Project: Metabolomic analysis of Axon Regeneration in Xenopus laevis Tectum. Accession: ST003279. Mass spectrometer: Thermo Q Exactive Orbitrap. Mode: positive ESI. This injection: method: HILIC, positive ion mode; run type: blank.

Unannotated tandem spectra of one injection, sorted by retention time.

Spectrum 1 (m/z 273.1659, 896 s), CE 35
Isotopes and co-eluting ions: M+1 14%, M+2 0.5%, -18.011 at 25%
81.0056 / 0.09
91.8613 / 0.17
91.8640 / 0.19
96.0093 / 0.09
120.0145 / 0.08
158.8509 / 0.08
196.0529 / 0.08
234.9331 / 0.08
244.2687 / 0.09
247.9482 / 0.09
255.8470 / 0.08
267.7661 / 0.09
273.1664 / 1.00

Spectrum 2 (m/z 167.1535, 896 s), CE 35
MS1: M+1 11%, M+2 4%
51.8376 / 0.11
62.1378 / 0.14
65.1530 / 0.13
77.1497 / 0.11
78.1518 / 0.12
87.7089 / 0.18
87.7140 / 0.18
88.3657 / 0.12
91.8608 / 0.25
91.8637 / 0.18
94.2411 / 0.12
94.6943 / 0.13
117.3959 / 0.11
167.1537 / 1.00

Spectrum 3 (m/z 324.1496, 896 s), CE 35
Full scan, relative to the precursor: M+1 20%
84.0094 / 0.40
94.0251 / 0.40
158.8107 / 0.37
158.9885 / 0.35
248.0021 / 0.39
279.0925 / 1.00
296.0851 / 0.37

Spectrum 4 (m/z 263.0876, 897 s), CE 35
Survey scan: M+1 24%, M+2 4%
61.9393 / 0.27
130.0200 / 0.24
130.9758 / 0.27
154.0775 / 0.54
158.8028 / 0.29
186.0490 / 0.44
216.8447 / 0.26
248.0127 / 0.27
249.1598 / 0.25
263.0884 / 1.00
